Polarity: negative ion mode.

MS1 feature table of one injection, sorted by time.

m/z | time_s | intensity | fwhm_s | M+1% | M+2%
480.983 | 649 | 1.2e5 | 15 | - | -
350.054 | 649 | 9.3e4 | 6 | - | -
159.011 | 649 | 8.5e4 | 12 | - | -
159.030 | 649 | 8.2e4 | 17 | - | -
374.018 | 649 | 8.0e4 | 11 | - | -
294.984 | 649 | 7.8e4 | 15 | - | -
289.038 | 649 | 6.4e4 | 8 | - | -
396.068 | 649 | 6.3e4 | 12 | 32 | -
553.086 | 649 | 5.8e4 | 17 | - | -
112.004 | 649 | 5.7e4 | 20 | - | -
187.025 | 649 | 5.6e4 | 21 | - | -
162.049 | 649 | 5.6e4 | 15 | - | -
124.041 | 649 | 5.0e4 | 24 | - | -
369.032 | 649 | 4.9e4 | 14 | - | -
303.017 | 649 | 4.7e4 | 9 | - | -
225.062 | 649 | 4.5e4 | 3 | - | -
140.036 | 649 | 4.4e4 | 15 | - | -
398.981 | 649 | 4.4e4 | 5 | - | -
428.991 | 649 | 4.3e4 | 8 | - | -
274.026 | 650 | 4.1e5 | 8 | - | -
362.006 | 650 | 1.7e5 | 12 | - | -
305.033 | 650 | 1.2e5 | 14 | 6 | -
315.017 | 650 | 4.5e4 | 14 | - | -
276.041 | 651 | 1.1e5 | 9 | - | -
299.016 | 651 | 1.0e5 | 14 | - | -
247.027 | 651 | 9.1e4 | 5 | - | -
236.042 | 651 | 7.8e4 | 11 | - | -
135.045 | 651 | 6.7e4 | 14 | - | -
216.929 | 651 | 5.1e4 | 6 | - | -
90.028 | 651 | 4.8e4 | 6 | - | -
331.031 | 651 | 4.5e4 | 15 | - | -
395.010 | 651 | 4.3e4 | 9 | - | -
386.970 | 652 | 6.0e4 | 9 | - | -
326.974 | 652 | 5.5e4 | 16 | - | -
394.044 | 652 | 4.6e4 | 14 | - | -
296.964 | 652 | 4.5e4 | 9 | - | -
308.993 | 652 | 2.6e5 | 9 | 9 | -
132.972 | 652 | 2.0e5 | 6 | - | -
392.028 | 652 | 7.7e4 | 9 | - | -
314.966 | 652 | 6.8e4 | 9 | - | -
352.983 | 652 | 6.5e4 | 11 | - | -
345.024 | 652 | 6.0e4 | 9 | - | -
407.009 | 652 | 4.8e4 | 9 | - | -
213.187 | 652 | 4.6e4 | 6 | - | -
135.019 | 654 | 5.4e5 | 15 | - | -
318.048 | 654 | 1.9e5 | 11 | - | -
133.021 | 654 | 1.5e5 | 8 | - | -
365.018 | 654 | 1.2e5 | 12 | - | -
394.032 | 654 | 1.1e5 | 15 | - | -
347.003 | 654 | 9.8e4 | 8 | - | -
381.069 | 654 | 8.8e4 | 24 | - | -
321.017 | 654 | 6.5e4 | 9 | - | -
174.947 | 654 | 5.8e4 | 14 | - | -
205.160 | 654 | 4.4e4 | 24 | - | -
123.057 | 654 | 4.2e4 | 9 | - | -
507.044 | 655 | 4.3e4 | 8 | - | -
168.991 | 655 | 4.8e5 | 12 | - | -
395.029 | 655 | 4.0e5 | 15 | 16 | -
133.056 | 655 | 2.2e5 | 11 | - | -
82.030 | 655 | 4.3e4 | 12 | - | -
133.000 | 655 | 4.2e4 | 8 | - | -
229.036 | 657 | 8.3e4 | 15 | - | -
465.090 | 657 | 8.3e4 | 15 | 14 | 22
625.950 | 657 | 7.7e4 | 4 | - | -
321.047 | 657 | 3.8e5 | 14 | - | -
86.025 | 657 | 1.6e5 | 24 | - | -
424.042 | 657 | 1.3e5 | 8 | - | -
100.041 | 657 | 1.3e5 | 78 | - | -
158.010 | 657 | 7.1e4 | 12 | - | -
463.054 | 657 | 5.1e4 | 11 | - | -
390.037 | 658 | 4.8e5 | 6 | - | -
392.037 | 658 | 3.1e5 | 6 | 27 | -
188.982 | 658 | 2.0e5 | 11 | - | -
170.994 | 658 | 1.5e5 | 8 | - | -
382.993 | 658 | 8.4e4 | 6 | - | -
507.080 | 658 | 8.3e4 | 13 | - | -
539.070 | 658 | 6.8e4 | 10 | - | -
549.939 | 658 | 4.9e4 | 7 | - | -
610.075 | 658 | 4.6e4 | 8 | - | -
139.004 | 658 | 4.3e4 | 8 | - | -
406.032 | 660 | 1.5e5 | 7 | - | -
537.055 | 660 | 1.1e5 | 9 | - | -
625.938 | 660 | 6.5e4 | 10 | - | -
426.983 | 660 | 1.5e5 | 6 | - | -
518.970 | 660 | 8.6e4 | 9 | - | -
171.067 | 660 | 8.2e4 | 20 | - | -
109.041 | 660 | 7.6e4 | 8 | - | -
241.218 | 660 | 6.0e4 | 6 | - | -
185.119 | 660 | 4.8e4 | 8 | - | -
289.033 | 661 | 2.1e5 | 9 | - | -
589.975 | 661 | 7.2e4 | 13 | 56 | -
570.966 | 661 | 5.2e4 | 15 | - | -
546.969 | 661 | 4.7e4 | 7 | - | -
603.967 | 661 | 4.3e4 | 8 | - | -
263.977 | 661 | 5.3e5 | 12 | - | -
264.974 | 661 | 3.1e5 | 13 | - | -
517.971 | 661 | 2.6e5 | 9 | 64 | -
506.020 | 661 | 1.2e5 | 12 | - | -
558.913 | 661 | 1.1e5 | 16 | - | -
278.952 | 661 | 9.0e4 | 10 | - | -
389.018 | 661 | 9.0e4 | 9 | - | -
284.979 | 661 | 8.6e4 | 4 | - | -
631.972 | 661 | 6.5e4 | 6 | - | -
346.057 | 661 | 6.1e4 | 4 | - | -
627.934 | 661 | 5.2e4 | 7 | - | -
505.686 | 661 | 4.4e4 | 3 | - | -
322.051 | 661 | 4.4e4 | 11 | - | -
78.959 | 663 | 5.4e5 | 18 | - | -
516.974 | 663 | 2.6e5 | 6 | 69 | -
158.925 | 663 | 2.3e5 | 18 | - | -
424.055 | 663 | 1.5e5 | 10 | - | -
587.981 | 663 | 1.5e5 | 15 | 27 | -
547.963 | 663 | 1.2e5 | 12 | - | -
90.972 | 663 | 1.2e5 | 12 | - | -
543.935 | 663 | 6.4e4 | 9 | - | -
519.469 | 663 | 5.2e4 | 6 | - | -
238.892 | 663 | 4.6e4 | 3 | - | -
545.931 | 663 | 4.4e4 | 4 | - | -
265.974 | 663 | 4.3e4 | 4 | - | -
392.904 | 664 | 2.3e5 | 12 | 15 | -
545.969 | 664 | 1.5e5 | 12 | - | -
535.038 | 664 | 8.3e4 | 7 | - | -
501.000 | 664 | 6.9e4 | 17 | - | -
247.047 | 664 | 5.2e4 | 6 | - | -
573.964 | 664 | 4.4e4 | 6 | - | -
325.042 | 664 | 4.2e4 | 18 | - | -
134.047 | 666 | 3.1e5 | 24 | - | -
154.999 | 666 | 3.0e5 | 143 | - | -
427.029 | 666 | 1.9e5 | 9 | - | -
368.484 | 666 | 1.7e5 | 9 | 35 | -
228.984 | 666 | 1.5e5 | 14 | - | -
290.008 | 666 | 1.5e5 | 17 | - | -
497.055 | 666 | 1.2e5 | 7 | - | -
233.155 | 666 | 1.0e5 | 9 | - | -
560.907 | 666 | 9.0e4 | 10 | - | -
260.861 | 666 | 6.3e4 | 6 | - | -
440.999 | 666 | 6.0e4 | 12 | - | -
423.062 | 667 | 3.1e5 | 28 | - | -
306.052 | 667 | 1.3e5 | 20 | - | -
105.758 | 667 | 2.8e5 | 31 | - | -
367.487 | 667 | 2.6e5 | 11 | 62 | -
421.998 | 667 | 2.2e5 | 19 | - | -
74.001 | 667 | 2.0e5 | 6 | - | -
536.959 | 667 | 1.7e5 | 9 | - | -
429.020 | 667 | 1.6e5 | 9 | - | -
244.962 | 667 | 1.2e5 | 14 | - | -
422.977 | 667 | 1.2e5 | 6 | - | -
101.003 | 667 | 1.0e5 | 6 | - | -
277.145 | 667 | 8.6e4 | 4 | - | -
453.071 | 667 | 7.4e4 | 4 | - | -
561.910 | 667 | 6.9e4 | 6 | - | -
421.044 | 667 | 6.7e4 | 7 | - | -
535.972 | 668 | 2.0e5 | 12 | - | -
261.026 | 668 | 9.3e4 | 7 | - | -
366.999 | 668 | 5.0e4 | 10 | - | -
72.993 | 669 | 3.6e5 | 18 | - | -
112.988 | 669 | 3.5e5 | 10 | - | -
422.057 | 669 | 2.2e5 | 28 | - | -
282.519 | 669 | 2.1e5 | 13 | - | -
278.056 | 669 | 2.0e5 | 11 | - | -
437.007 | 669 | 1.3e5 | 18 | 24 | -
78.958 | 669 | 1.2e5 | 16 | - | -
304.983 | 669 | 1.0e5 | 7 | - | -
440.988 | 669 | 8.1e4 | 10 | - | -
422.777 | 669 | 5.1e4 | 7 | - | -
422.005 | 670 | 1.2e5 | 19 | - | -
497.139 | 670 | 4.6e4 | 7 | - | -
279.053 | 670 | 5.3e5 | 43 | 13 | -
87.009 | 670 | 5.1e5 | 33 | - | -
417.043 | 670 | 2.8e5 | 13 | - | -
265.471 | 670 | 2.1e5 | 4 | - | -
86.001 | 670 | 1.2e5 | 13 | - | -
115.077 | 670 | 9.9e4 | 7 | - | -
244.971 | 670 | 8.1e4 | 6 | - | -
439.986 | 672 | 4.1e5 | 13 | - | -
423.253 | 672 | 4.1e5 | 15 | - | -
439.055 | 672 | 1.8e5 | 21 | - | -
713.506 | 672 | 1.3e5 | 24 | - | -
289.116 | 672 | 1.0e5 | 16 | - | -
408.033 | 672 | 8.1e4 | 16 | - | -
307.034 | 672 | 6.8e4 | 10 | - | -
317.033 | 672 | 6.8e4 | 4 | - | -
423.790 | 672 | 6.6e4 | 4 | - | -
238.979 | 672 | 6.3e4 | 4 | - | -
291.036 | 672 | 5.4e4 | 7 | - | -
424.015 | 673 | 2.2e5 | 10 | - | -
423.271 | 673 | 5.9e4 | 7 | - | -
206.935 | 673 | 3.1e5 | 13 | - | -
403.993 | 673 | 2.7e5 | 16 | 9 | -
568.052 | 673 | 1.9e5 | 14 | - | -
402.996 | 673 | 1.6e5 | 14 | - | -
227.202 | 673 | 1.1e5 | 6 | - | -
598.104 | 673 | 6.4e4 | 27 | - | -
308.979 | 673 | 6.2e4 | 12 | - | -
308.051 | 673 | 6.2e4 | 16 | - | -
422.786 | 674 | 2.6e5 | 10 | - | -
423.996 | 674 | 8.6e4 | 25 | - | -
422.066 | 675 | 7.3e4 | 22 | - | -
424.256 | 675 | 5.7e4 | 4 | - | -
282.021 | 676 | 1.2e5 | 16 | - | -
516.959 | 676 | 7.5e4 | 13 | - | -
280.984 | 676 | 4.7e4 | 6 | - | -
378.038 | 677 | 4.0e5 | 21 | - | -
112.988 | 678 | 4.4e5 | 47 | - | -
176.021 | 678 | 3.4e5 | 15 | - | -
104.036 | 678 | 2.8e5 | 13 | - | -
438.023 | 678 | 2.4e5 | 34 | - | -
527.067 | 678 | 1.0e5 | 9 | - | -
422.257 | 678 | 8.9e4 | 15 | - | -
279.037 | 678 | 6.7e4 | 4 | - | -
277.057 | 678 | 6.7e4 | 7 | - | -
381.069 | 678 | 5.4e4 | 9 | - | -
409.045 | 679 | 5.4e4 | 4 | - | -
426.032 | 679 | 3.5e5 | 23 | - | -
362.042 | 679 | 2.1e5 | 18 | - | -
161.046 | 679 | 1.1e5 | 30 | - | -
115.040 | 679 | 9.7e4 | 7 | - | -
112.999 | 679 | 9.6e4 | 12 | - | -
422.934 | 679 | 6.7e4 | 13 | - | -
309.507 | 679 | 6.3e4 | 4 | - | -
317.032 | 679 | 5.1e4 | 3 | - | -
246.019 | 679 | 4.5e4 | 12 | - | -
392.028 | 680 | 5.5e4 | 10 | - | -
422.794 | 681 | 2.5e5 | 16 | - | -
135.047 | 681 | 1.5e5 | 6 | - | -
161.027 | 681 | 1.2e5 | 22 | - | -
100.041 | 681 | 1.2e5 | 28 | - | -
364.042 | 681 | 1.1e5 | 20 | - | -
379.068 | 681 | 7.5e4 | 12 | - | -
280.056 | 681 | 6.2e4 | 6 | - | -
233.011 | 681 | 6.1e4 | 5 | - | -
238.979 | 681 | 6.0e4 | 4 | - | -
83.026 | 681 | 4.9e4 | 9 | - | -
423.104 | 681 | 4.7e4 | 10 | - | -
365.045 | 681 | 4.6e4 | 9 | - | -
233.031 | 681 | 4.3e4 | 6 | - | -
310.989 | 682 | 1.3e5 | 38 | - | -
425.081 | 682 | 4.2e5 | 13 | 20 | -
185.010 | 682 | 1.7e5 | 50 | - | -
146.046 | 682 | 1.3e5 | 27 | - | -
742.072 | 682 | 1.3e5 | 13 | - | -
319.045 | 682 | 1.3e5 | 12 | - | -
129.056 | 682 | 1.2e5 | 186 | - | -
114.056 | 682 | 1.0e5 | 18 | - | -
439.023 | 682 | 7.6e4 | 18 | - | -
137.025 | 682 | 7.6e4 | 16 | - | -
534.996 | 682 | 7.3e4 | 29 | - | -
362.053 | 682 | 5.6e4 | 15 | - | -
467.046 | 682 | 5.2e4 | 12 | - | -
259.023 | 683 | 1.1e5 | 6 | - | -
241.012 | 684 | 4.3e5 | 12 | - | -
199.171 | 684 | 1.6e5 | 88 | - | -
93.035 | 684 | 1.1e5 | 19 | - | -
254.991 | 684 | 7.7e4 | 6 | - | -
86.025 | 684 | 7.3e4 | 152 | - | -
460.004 | 684 | 6.5e4 | 4 | - | -
158.083 | 684 | 6.3e4 | 12 | - | -
88.041 | 684 | 6.2e4 | 10 | - | -
306.077 | 684 | 5.5e4 | 7 | - | -
326.974 | 684 | 5.3e4 | 18 | - | -
449.034 | 685 | 1.0e5 | 10 | - | -
655.087 | 685 | 4.4e4 | 13 | - | -
143.108 | 685 | 1.7e5 | 433 | - | -
423.262 | 685 | 1.2e5 | 7 | - | -
432.092 | 685 | 9.1e4 | 10 | - | -
465.090 | 685 | 8.9e4 | 17 | - | -
233.155 | 685 | 7.0e4 | 4 | - | -
421.798 | 685 | 6.6e4 | 11 | - | -
171.067 | 685 | 6.3e4 | 9 | - | -
241.218 | 685 | 5.7e4 | 4 | - | -
185.082 | 685 | 5.7e4 | 203 | - | -
481.002 | 685 | 5.3e4 | 3 | - | -
422.264 | 685 | 4.8e4 | 6 | - | -
422.960 | 685 | 4.7e4 | 7 | - | -
71.014 | 687 | 2.8e5 | 215 | - | -
423.247 | 687 | 2.1e5 | 7 | - | -
142.051 | 687 | 1.2e5 | 189 | - | -
111.020 | 687 | 1.0e5 | 180 | - | -
73.030 | 687 | 1.0e5 | 31 | - | -
429.088 | 687 | 8.9e4 | 9 | - | -
256.237 | 687 | 8.7e4 | 4 | - | -
422.802 | 688 | 1.1e5 | 6 | - | -
352.042 | 688 | 1.5e5 | 45 | - | -
118.023 | 688 | 6.6e4 | 10 | - | -
121.041 | 688 | 5.9e4 | 26 | - | -
408.059 | 688 | 4.8e4 | 6 | - | -
106.023 | 688 | 4.7e4 | 6 | - | -
309.047 | 688 | 4.5e4 | 4 | - | -
230.987 | 688 | 4.4e4 | 9 | - | -
244.986 | 688 | 4.2e4 | 7 | - | -
341.074 | 690 | 1.5e5 | 15 | - | -
188.982 | 690 | 1.2e5 | 62 | - | -
422.256 | 690 | 5.5e4 | 15 | - | -
281.249 | 690 | 4.9e4 | 6 | - | -
348.027 | 690 | 4.2e4 | 9 | - | -
381.011 | 691 | 4.4e4 | 18 | - | -
184.986 | 691 | 3.4e5 | 18 | - | -
735.988 | 691 | 1.5e5 | 12 | - | -
422.787 | 691 | 1.5e5 | 7 | 19 | -
511.106 | 691 | 9.6e4 | 12 | - | -
404.006 | 691 | 7.6e4 | 12 | - | -
154.015 | 691 | 7.0e4 | 197 | - | -
423.078 | 691 | 6.3e4 | 12 | - | -
280.057 | 691 | 5.2e4 | 12 | - | -
230.000 | 691 | 5.1e4 | 5 | - | -
362.998 | 691 | 4.9e4 | 12 | - | -
480.984 | 691 | 4.5e4 | 3 | - | -
285.073 | 692 | 3.2e5 | 12 | - | -
533.088 | 692 | 1.1e5 | 12 | - | -
275.089 | 693 | 1.0e5 | 6 | - | -
206.031 | 693 | 8.9e4 | 15 | - | -
238.979 | 693 | 6.3e4 | 18 | - | -
151.039 | 693 | 6.1e4 | 6 | - | -
422.977 | 693 | 6.0e4 | 8 | - | -
115.040 | 694 | 9.9e4 | 80 | - | -
130.088 | 694 | 9.5e4 | 129 | - | -
138.020 | 694 | 8.8e4 | 214 | - | -
736.986 | 694 | 5.6e4 | 12 | - | -
668.029 | 694 | 4.9e4 | 18 | - | -
286.077 | 694 | 4.7e4 | 9 | - | -
350.042 | 696 | 3.0e5 | 55 | - | -
207.025 | 696 | 1.0e5 | 14 | - | -
146.025 | 696 | 6.4e4 | 405 | - | -
365.022 | 696 | 5.9e4 | 18 | - | -
403.009 | 696 | 5.3e4 | 15 | - | -
337.012 | 696 | 4.3e4 | 9 | - | -
157.124 | 697 | 2.1e5 | 439 | - | -
84.009 | 697 | 9.7e4 | 66 | - | -
445.005 | 697 | 7.6e4 | 29 | - | -
402.012 | 697 | 6.5e4 | 14 | - | -
220.179 | 697 | 6.0e4 | 8 | - | -
387.016 | 697 | 5.6e4 | 21 | 39 | 72
301.036 | 697 | 4.9e4 | 8 | - | -
423.113 | 697 | 4.4e4 | 17 | - | -
228.985 | 697 | 4.3e4 | 17 | - | -
334.011 | 699 | 3.6e5 | 9 | - | -
459.002 | 699 | 3.0e5 | 30 | - | -
667.026 | 699 | 1.9e5 | 23 | - | -
293.050 | 699 | 1.8e5 | 19 | - | -
423.255 | 699 | 1.6e5 | 12 | - | -
283.265 | 699 | 1.1e5 | 40 | - | -
171.140 | 699 | 1.0e5 | 418 | - | -
145.051 | 699 | 8.8e4 | 21 | - | -
109.041 | 699 | 5.4e4 | 11 | - | -
238.008 | 699 | 4.9e4 | 8 | - | -
144.031 | 699 | 4.7e4 | 12 | - | -
275.041 | 699 | 4.7e4 | 6 | - | -
452.994 | 700 | 1.3e5 | 38 | - | -
263.022 | 700 | 5.5e4 | 11 | - | -
682.999 | 700 | 5.4e4 | 30 | - | -
134.990 | 700 | 3.3e5 | 6 | - | -
371.539 | 700 | 1.3e5 | 12 | - | -
474.976 | 700 | 5.5e4 | 20 | - | -
438.995 | 700 | 5.1e4 | 19 | - | -
297.048 | 700 | 4.6e4 | 12 | - | -
149.010 | 702 | 8.6e4 | 17 | - | -
929.304 | 702 | 7.4e4 | 21 | - | -
643.120 | 702 | 6.1e4 | 15 | - | -
118.023 | 702 | 5.7e4 | 21 | - | -
689.009 | 703 | 5.0e4 | 26 | - | -
157.012 | 703 | 3.4e5 | 49 | - | -
744.088 | 703 | 1.8e5 | 17 | 38 | -
535.085 | 703 | 1.1e5 | 9 | 43 | -
291.088 | 703 | 8.5e4 | 8 | - | -
101.061 | 703 | 6.7e4 | 143 | - | -
372.040 | 703 | 5.8e4 | 9 | - | -
159.067 | 703 | 4.6e4 | 268 | - | -
119.035 | 703 | 4.4e4 | 26 | - | -
277.057 | 703 | 4.2e4 | 17 | - | -
365.035 | 704 | 1.9e5 | 21 | - | -
335.043 | 705 | 3.7e5 | 21 | 12 | -
135.072 | 705 | 3.4e5 | 6 | - | -
135.038 | 705 | 1.7e5 | 18 | - | -
426.070 | 705 | 1.0e5 | 43 | - | -
334.047 | 705 | 1.0e5 | 22 | - | -
568.073 | 705 | 5.6e4 | 11 | - | -
116.072 | 705 | 4.6e4 | 49 | - | -
254.989 | 705 | 4.4e4 | 12 | - | -
395.029 | 706 | 1.1e5 | 32 | 30 | -
135.038 | 706 | 7.9e4 | 12 | - | -
135.047 | 706 | 5.7e4 | 9 | - | -
154.088 | 706 | 4.6e4 | 41 | - | -
353.044 | 706 | 4.4e4 | 21 | - | -
388.967 | 706 | 4.2e4 | 21 | - | -
185.112 | 708 | 8.5e4 | 423 | - | -
483.044 | 709 | 8.8e4 | 11 | - | -
390.037 | 709 | 2.1e5 | 10 | - | -
168.982 | 709 | 1.8e5 | 11 | - | -
131.035 | 709 | 1.7e5 | 166 | - | -
404.029 | 709 | 1.1e5 | 21 | - | -
157.087 | 709 | 8.2e4 | 281 | - | -
330.048 | 709 | 6.5e4 | 23 | - | -
96.009 | 709 | 6.4e4 | 228 | - | -
109.041 | 709 | 5.4e4 | 229 | - | -
336.058 | 709 | 4.9e4 | 12 | - | -
318.047 | 710 | 5.5e4 | 25 | - | -
424.042 | 711 | 4.1e5 | 9 | - | -
134.989 | 711 | 1.8e5 | 8 | - | -
135.073 | 711 | 1.5e5 | 5 | - | -
239.004 | 711 | 9.8e4 | 22 | - | -
